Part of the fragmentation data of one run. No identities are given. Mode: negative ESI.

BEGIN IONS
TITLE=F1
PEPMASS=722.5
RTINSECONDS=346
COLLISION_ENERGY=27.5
259.3 8
303.3 100
304.2 11
418.3 6
436.3 46
437.4 4
END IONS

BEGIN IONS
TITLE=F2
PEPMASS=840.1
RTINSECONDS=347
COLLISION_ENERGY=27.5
676.7 17
677.6 6
693.4 25
719.4 30
720.3 11
763.5 7
764.5 11
765.4 6
778.4 100
790.4 24
END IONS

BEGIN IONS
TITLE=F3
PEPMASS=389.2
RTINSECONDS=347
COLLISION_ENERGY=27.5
271.3 4
297.2 100
315.2 83
END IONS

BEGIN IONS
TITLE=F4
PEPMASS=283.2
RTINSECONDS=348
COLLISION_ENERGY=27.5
83.0 12
109.0 11
135.1 16
159.0 9
174.1 59
187.2 25
189.1 10
199.1 33
265.2 100
266.2 11
END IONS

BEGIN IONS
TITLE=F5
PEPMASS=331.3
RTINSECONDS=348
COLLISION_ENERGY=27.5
313.3 100
314.3 22
331.3 4
END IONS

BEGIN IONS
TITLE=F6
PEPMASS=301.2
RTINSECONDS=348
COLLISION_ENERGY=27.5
203.2 5
227.2 3
257.3 100
283.2 3
END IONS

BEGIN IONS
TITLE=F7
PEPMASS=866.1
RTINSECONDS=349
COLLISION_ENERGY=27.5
578.2 13
719.4 26
743.7 8
744.7 7
745.5 34
746.4 10
789.7 8
790.5 10
803.8 16
804.5 100
END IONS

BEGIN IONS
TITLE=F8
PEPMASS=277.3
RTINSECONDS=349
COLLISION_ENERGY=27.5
179.1 6
205.1 3
233.2 100
234.2 5
257.3 4
259.2 31
260.2 6
275.2 3
END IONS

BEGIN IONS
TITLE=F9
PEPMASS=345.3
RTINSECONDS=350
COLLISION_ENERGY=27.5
313.3 100
314.3 20
331.3 5
END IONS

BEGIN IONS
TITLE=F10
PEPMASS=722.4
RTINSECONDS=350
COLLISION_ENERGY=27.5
259.3 9
303.2 100
304.2 6
418.3 6
436.3 39
437.4 4
END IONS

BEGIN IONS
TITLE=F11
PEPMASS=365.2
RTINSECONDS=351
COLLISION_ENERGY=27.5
273.2 100
291.1 42
END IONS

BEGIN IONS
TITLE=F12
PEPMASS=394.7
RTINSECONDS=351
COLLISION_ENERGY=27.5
277.4 29
303.3 23
331.2 25
338.3 24
351.1 70
363.3 21
366.2 100
377.1 20
380.9 28
394.6 51
END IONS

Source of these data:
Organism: Rattus norvegicus
Instrument: Thermo Q Exactive Orbitrap
Sample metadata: method: negative mode, reversed phase C18-PFP; material: brain tissue; chromatography: Reversed phase; ACE Excel 2 C18-PFP (100 x 2.1mm, 2um)
Project: Cocaine administration and withdrawal
Accession: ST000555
